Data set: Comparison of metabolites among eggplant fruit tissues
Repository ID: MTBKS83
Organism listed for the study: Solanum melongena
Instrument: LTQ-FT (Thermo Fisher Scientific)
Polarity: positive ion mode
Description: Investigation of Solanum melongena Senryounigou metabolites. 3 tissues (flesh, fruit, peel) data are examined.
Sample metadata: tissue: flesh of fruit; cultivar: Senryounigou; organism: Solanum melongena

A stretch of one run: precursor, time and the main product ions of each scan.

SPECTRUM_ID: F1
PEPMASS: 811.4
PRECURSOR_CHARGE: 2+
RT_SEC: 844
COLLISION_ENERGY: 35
#mass/charge	I
736.6	100
680.1	59
737.6	20
722.6	16
1164.6	15
788.2	15
666.6	12
681.1	10
1165.6	8
665.9	8
$$$$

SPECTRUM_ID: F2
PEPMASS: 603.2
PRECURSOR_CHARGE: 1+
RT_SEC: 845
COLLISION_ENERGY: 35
#mass/charge	I
411.3	100
585.3	22
412.3	18
394.3	14
295.2	12
586.2	11
583.5	6
557.4	6
$$$$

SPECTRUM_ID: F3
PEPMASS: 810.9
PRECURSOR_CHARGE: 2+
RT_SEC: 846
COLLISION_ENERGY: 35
#mass/charge	I
737.1	100
736.3	90
679.9	70
680.7	55
1164.6	40
666.1	31
722.6	29
788.1	23
1165.6	17
1065.5	14
$$$$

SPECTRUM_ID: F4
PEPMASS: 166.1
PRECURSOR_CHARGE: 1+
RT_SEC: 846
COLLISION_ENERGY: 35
#mass/charge	I
120.1	100
121.1	9
149.1	5
$$$$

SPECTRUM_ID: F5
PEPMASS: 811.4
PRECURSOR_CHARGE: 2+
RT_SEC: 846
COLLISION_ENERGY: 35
#mass/charge	I
736.7	100
680.1	46
737.6	20
1164.5	16
788.1	16
666.1	14
722.7	13
1165.6	10
793.3	8
680.9	8
$$$$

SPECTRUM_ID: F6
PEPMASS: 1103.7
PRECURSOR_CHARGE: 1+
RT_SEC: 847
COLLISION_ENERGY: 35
#mass/charge	I
665.4	100
666.3	48
1043.4	30
1044.5	26
1083.6	26
647.3	23
892.1	19
1084.6	17
486.4	16
485.5	15
$$$$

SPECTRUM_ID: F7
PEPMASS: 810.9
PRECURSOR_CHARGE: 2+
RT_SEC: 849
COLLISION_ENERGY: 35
#mass/charge	I
680.1	100
736.5	100
737.1	77
666.1	34
1164.6	31
788.2	30
722.6	19
681.1	18
1165.6	17
1221.7	16
$$$$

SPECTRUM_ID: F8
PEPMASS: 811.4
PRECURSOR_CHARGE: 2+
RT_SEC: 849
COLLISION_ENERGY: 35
#mass/charge	I
680.1	100
737.1	86
736.4	83
666.1	30
1164.6	29
788.6	24
722.7	20
1165.7	19
787.8	17
681.1	17
$$$$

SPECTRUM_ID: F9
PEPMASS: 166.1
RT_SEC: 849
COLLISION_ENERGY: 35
#mass/charge	I
120.1	100
121.1	9
149.1	5
$$$$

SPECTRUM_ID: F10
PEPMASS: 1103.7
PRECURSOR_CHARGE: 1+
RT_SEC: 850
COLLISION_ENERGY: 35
#mass/charge	I
665.3	100
666.3	31
1043.5	27
647.3	23
1083.5	22
1084.6	13
1044.6	13
892.6	13
485.4	12
607.3	12
$$$$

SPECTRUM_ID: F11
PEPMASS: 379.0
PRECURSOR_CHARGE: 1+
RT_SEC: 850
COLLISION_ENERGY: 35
#mass/charge	I
310.0	100
312.0	30
311.0	15
$$$$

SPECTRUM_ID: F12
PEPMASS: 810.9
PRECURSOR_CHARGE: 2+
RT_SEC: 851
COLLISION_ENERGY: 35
#mass/charge	I
736.6	100
680.1	62
737.6	22
1164.6	20
666.2	19
788.2	19
722.6	17
681.1	12
1165.7	11
1221.6	8
$$$$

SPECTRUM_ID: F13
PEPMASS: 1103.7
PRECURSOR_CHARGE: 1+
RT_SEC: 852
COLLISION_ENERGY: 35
#mass/charge	I
665.3	100
666.4	30
1043.5	28
1083.6	21
647.5	20
1044.5	18
1084.6	15
485.5	13
1045.5	10
893.4	10
$$$$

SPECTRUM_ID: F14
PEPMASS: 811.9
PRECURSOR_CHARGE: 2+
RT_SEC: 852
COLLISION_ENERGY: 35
#mass/charge	I
736.7	100
680.1	51
1164.6	24
737.5	19
788.0	19
666.0	17
722.6	17
681.1	14
1165.6	13
727.9	8
$$$$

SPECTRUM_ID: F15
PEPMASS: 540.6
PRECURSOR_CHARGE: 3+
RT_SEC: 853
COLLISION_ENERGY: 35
#mass/charge	I
736.6	100
737.6	21
491.4	9
497.9	7
509.9	6
679.9	5
$$$$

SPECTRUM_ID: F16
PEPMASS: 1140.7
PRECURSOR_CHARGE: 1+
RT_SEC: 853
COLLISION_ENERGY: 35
#mass/charge	I
1081.6	100
1082.6	55
1121.7	29
1122.8	25
1083.7	24
1123.7	12
1011.6	6
1084.7	4
$$$$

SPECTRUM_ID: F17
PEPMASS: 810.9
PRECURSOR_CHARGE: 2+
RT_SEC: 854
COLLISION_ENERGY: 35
#mass/charge	I
736.6	100
680.1	53
737.6	18
1164.6	16
666.1	14
788.2	13
1165.6	11
722.4	11
681.1	11
723.1	9
$$$$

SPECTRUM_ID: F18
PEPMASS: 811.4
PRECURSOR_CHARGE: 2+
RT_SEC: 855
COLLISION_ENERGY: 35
#mass/charge	I
737.1	100
680.1	96
736.4	86
1164.6	31
681.1	27
666.1	24
722.7	21
788.6	20
1165.5	20
787.9	17
$$$$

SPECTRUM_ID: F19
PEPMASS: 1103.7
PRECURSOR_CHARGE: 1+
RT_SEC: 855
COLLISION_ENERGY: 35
#mass/charge	I
665.3	100
666.3	44
1043.5	35
1044.6	21
647.3	19
1083.6	16
1084.7	13
485.4	13
607.3	12
892.5	10
$$$$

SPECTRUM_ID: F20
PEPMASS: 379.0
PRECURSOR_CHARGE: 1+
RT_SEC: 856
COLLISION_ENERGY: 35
#mass/charge	I
310.0	100
312.0	29
311.0	12
$$$$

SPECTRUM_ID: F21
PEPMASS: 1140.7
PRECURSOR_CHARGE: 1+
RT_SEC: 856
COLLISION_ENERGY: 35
#mass/charge	I
1081.7	100
1082.7	63
1121.6	51
1083.7	32
1122.6	30
1084.7	6
1123.7	5
1010.8	4
$$$$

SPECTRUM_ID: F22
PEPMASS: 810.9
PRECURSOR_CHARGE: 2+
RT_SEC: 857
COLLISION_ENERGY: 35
#mass/charge	I
736.6	100
680.1	56
737.6	20
722.7	18
1164.6	16
1165.6	12
788.1	12
666.6	12
1221.6	11
681.0	11
$$$$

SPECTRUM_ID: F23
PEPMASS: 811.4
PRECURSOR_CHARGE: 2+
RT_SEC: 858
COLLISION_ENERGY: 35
#mass/charge	I
736.4	100
737.1	99
680.1	88
788.2	32
1164.5	29
722.7	26
666.1	26
681.0	21
1165.6	19
1221.6	14
$$$$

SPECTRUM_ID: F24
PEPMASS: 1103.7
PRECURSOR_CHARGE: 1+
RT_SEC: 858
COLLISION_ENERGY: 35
#mass/charge	I
665.4	100
666.4	37
1043.5	33
1083.6	22
1044.5	20
1084.7	19
647.5	17
607.4	16
485.4	15
892.5	14
$$$$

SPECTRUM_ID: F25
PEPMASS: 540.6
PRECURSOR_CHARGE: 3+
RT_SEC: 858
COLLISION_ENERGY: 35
#mass/charge	I
736.7	100
737.5	13
491.4	11
509.9	9
738.1	7
680.2	6
525.9	5
$$$$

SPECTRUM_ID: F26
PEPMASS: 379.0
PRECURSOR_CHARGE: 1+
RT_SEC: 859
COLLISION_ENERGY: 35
#mass/charge	I
310.0	100
312.0	28
311.0	12
$$$$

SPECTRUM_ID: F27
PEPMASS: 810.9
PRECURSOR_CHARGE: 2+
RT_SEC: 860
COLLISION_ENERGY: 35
#mass/charge	I
737.1	100
736.3	74
679.8	55
680.6	53
1164.5	37
666.2	35
722.7	30
788.2	23
1165.6	22
793.2	15
$$$$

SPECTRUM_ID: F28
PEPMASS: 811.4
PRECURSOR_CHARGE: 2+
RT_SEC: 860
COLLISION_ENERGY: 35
#mass/charge	I
736.5	100
737.1	79
679.9	49
680.6	47
1164.6	32
666.1	23
788.6	17
787.9	16
1165.6	16
722.4	14
$$$$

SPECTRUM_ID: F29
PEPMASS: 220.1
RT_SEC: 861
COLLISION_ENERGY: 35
#mass/charge	I
202.2	100
90.0	40
184.1	28
203.2	11
116.0	5
$$$$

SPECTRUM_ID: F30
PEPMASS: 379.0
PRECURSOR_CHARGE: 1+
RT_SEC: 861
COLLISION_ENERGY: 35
#mass/charge	I
310.0	100
312.0	27
311.1	14
$$$$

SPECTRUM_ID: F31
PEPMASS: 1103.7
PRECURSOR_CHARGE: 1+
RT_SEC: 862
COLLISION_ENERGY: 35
#mass/charge	I
665.3	100
666.4	54
1043.6	52
1083.7	31
1044.5	26
647.2	20
892.6	19
667.4	16
1045.5	15
485.3	13
$$$$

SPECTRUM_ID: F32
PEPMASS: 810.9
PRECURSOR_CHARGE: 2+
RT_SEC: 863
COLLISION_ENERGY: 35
#mass/charge	I
736.6	100
680.1	61
1164.6	21
737.5	21
666.2	17
788.2	17
1165.6	12
722.3	11
681.2	11
723.1	10
$$$$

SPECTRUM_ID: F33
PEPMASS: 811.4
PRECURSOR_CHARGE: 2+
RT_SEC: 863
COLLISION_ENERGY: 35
#mass/charge	I
736.5	100
680.1	88
737.1	83
788.2	32
1164.5	24
666.2	23
681.0	23
722.6	18
793.3	15
1165.7	14
$$$$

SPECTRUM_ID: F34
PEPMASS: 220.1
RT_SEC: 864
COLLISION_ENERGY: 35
#mass/charge	I
202.1	100
90.0	39
184.1	27
203.2	11
116.1	5
174.1	5
$$$$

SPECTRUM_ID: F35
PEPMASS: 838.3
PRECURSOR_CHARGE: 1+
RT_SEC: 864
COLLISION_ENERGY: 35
#mass/charge	I
514.2	100
338.9	45
321.2	34
515.2	24
496.3	16
820.5	14
662.9	13
819.8	12
814.6	12
695.1	10
$$$$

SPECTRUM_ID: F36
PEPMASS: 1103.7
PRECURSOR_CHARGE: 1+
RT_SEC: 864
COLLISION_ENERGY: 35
#mass/charge	I
665.3	100
666.4	49
1043.5	29
1044.5	22
647.3	19
1083.6	18
892.4	16
1084.7	11
485.3	10
486.3	9
$$$$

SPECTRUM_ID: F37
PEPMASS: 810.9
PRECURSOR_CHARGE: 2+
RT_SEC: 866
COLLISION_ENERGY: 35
#mass/charge	I
736.7	100
680.1	60
1164.7	24
737.6	19
666.1	17
722.7	16
788.0	13
681.1	11
1165.7	11
1065.5	10
$$$$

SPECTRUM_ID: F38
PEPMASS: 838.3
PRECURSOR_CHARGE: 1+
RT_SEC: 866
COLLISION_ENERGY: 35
#mass/charge	I
514.2	100
339.2	63
321.3	60
496.4	40
515.4	35
820.2	34
663.1	18
478.1	14
303.2	14
627.3	12
$$$$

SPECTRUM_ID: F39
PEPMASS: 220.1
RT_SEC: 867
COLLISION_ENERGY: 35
#mass/charge	I
202.1	100
90.0	39
184.1	27
203.2	11
174.1	6
116.0	5
$$$$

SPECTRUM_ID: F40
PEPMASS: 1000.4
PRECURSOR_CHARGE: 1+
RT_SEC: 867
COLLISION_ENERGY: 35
#mass/charge	I
338.3	100
321.2	73
967.8	67
838.3	64
819.0	39
982.2	36
983.5	31
980.9	30
811.0	29
869.1	28
$$$$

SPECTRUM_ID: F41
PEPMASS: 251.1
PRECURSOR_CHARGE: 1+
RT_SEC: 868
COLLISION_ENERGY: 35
#mass/charge	I
234.2	100
89.1	13
235.3	12
163.1	8
192.1	6
114.1	5
$$$$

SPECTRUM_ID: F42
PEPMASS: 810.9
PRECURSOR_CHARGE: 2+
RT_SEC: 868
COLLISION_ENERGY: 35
#mass/charge	I
680.1	100
736.4	99
737.1	72
666.1	35
1164.6	34
722.7	27
1165.6	21
788.1	19
681.1	19
793.3	17
$$$$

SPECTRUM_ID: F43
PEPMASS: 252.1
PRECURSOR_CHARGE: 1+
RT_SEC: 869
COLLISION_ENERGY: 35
#mass/charge	I
234.2	100
89.1	14
235.2	13
163.0	8
192.1	6
114.1	6
$$$$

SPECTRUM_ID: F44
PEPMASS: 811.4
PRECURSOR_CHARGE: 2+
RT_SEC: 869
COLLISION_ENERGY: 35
#mass/charge	I
736.7	100
680.1	48
737.6	17
1164.6	16
681.1	14
788.1	13
722.7	13
1165.6	10
1222.6	9
1221.6	9
$$$$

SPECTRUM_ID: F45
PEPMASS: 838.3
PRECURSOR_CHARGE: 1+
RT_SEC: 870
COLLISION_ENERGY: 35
#mass/charge	I
514.2	100
321.1	34
496.4	28
339.2	20
515.2	18
460.2	10
740.5	9
819.5	8
816.1	8
676.3	8
$$$$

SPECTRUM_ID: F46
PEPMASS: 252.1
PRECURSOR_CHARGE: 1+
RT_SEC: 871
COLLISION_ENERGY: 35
#mass/charge	I
234.2	100
235.2	16
89.1	13
163.0	8
192.2	8
114.1	7
$$$$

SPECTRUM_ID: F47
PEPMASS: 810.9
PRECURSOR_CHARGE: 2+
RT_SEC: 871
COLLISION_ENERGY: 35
#mass/charge	I
736.6	100
680.8	38
679.8	25
737.6	20
722.7	18
1164.5	18
788.2	14
666.0	12
1221.6	10
1165.5	9
$$$$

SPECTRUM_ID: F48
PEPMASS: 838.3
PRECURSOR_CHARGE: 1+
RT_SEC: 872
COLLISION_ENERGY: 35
#mass/charge	I
514.2	100
339.3	32
321.3	31
515.2	18
820.4	14
460.3	14
676.1	12
496.5	10
303.2	7
743.0	7
$$$$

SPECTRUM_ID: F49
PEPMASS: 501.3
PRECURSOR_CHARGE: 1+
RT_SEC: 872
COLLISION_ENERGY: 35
#mass/charge	I
251.2	100
234.3	7
252.3	4
$$$$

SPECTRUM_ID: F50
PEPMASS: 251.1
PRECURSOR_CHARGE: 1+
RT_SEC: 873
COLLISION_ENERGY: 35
#mass/charge	I
234.2	100
89.1	12
235.1	12
163.0	7
192.1	6
114.1	6
$$$$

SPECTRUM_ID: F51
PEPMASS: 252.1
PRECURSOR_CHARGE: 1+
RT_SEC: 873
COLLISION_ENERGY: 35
#mass/charge	I
234.2	100
235.2	15
89.2	12
163.1	8
192.2	7
114.1	6
$$$$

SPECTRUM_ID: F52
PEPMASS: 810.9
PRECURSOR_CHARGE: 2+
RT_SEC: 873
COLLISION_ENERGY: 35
#mass/charge	I
736.6	100
679.9	42
680.6	34
737.4	21
666.1	19
1164.6	17
722.6	16
1221.6	13
1165.6	13
788.0	11
$$$$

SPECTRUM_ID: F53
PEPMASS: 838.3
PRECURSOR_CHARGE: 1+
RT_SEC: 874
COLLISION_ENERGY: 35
#mass/charge	I
514.2	100
339.1	50
663.2	23
321.3	21
496.2	17
515.2	17
820.2	15
352.4	14
302.9	11
320.7	10
$$$$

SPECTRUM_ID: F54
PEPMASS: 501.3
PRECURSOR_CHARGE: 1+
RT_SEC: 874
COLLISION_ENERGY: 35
#mass/charge	I
251.1	100
234.1	8
$$$$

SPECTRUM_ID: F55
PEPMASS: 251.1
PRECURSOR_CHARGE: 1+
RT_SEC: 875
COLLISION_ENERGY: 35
#mass/charge	I
234.2	100
89.1	13
235.2	13
163.1	8
192.2	7
114.1	5
$$$$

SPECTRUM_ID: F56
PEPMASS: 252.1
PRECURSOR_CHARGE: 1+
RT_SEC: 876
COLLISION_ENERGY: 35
#mass/charge	I
234.2	100
235.2	16
89.2	14
163.1	8
192.2	7
114.1	5
$$$$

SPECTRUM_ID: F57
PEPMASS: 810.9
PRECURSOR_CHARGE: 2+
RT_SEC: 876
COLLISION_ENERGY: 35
#mass/charge	I
736.3	100
737.1	97
680.1	97
1164.6	36
666.1	32
788.1	30
681.0	23
1165.6	21
722.5	21
723.2	18
$$$$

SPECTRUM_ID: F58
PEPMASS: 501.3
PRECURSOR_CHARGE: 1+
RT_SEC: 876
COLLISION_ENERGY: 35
#mass/charge	I
251.2	100
234.2	8
$$$$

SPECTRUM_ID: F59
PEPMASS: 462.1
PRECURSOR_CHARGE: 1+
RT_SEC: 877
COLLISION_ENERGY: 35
#mass/charge	I
444.2	100
270.1	35
228.1	34
445.2	21
288.1	11
416.1	10
163.1	6
426.2	4
$$$$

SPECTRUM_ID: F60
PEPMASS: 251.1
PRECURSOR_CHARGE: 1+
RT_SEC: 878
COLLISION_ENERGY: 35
#mass/charge	I
234.2	100
235.3	14
89.1	14
163.0	9
192.2	7
114.1	5
115.2	4
$$$$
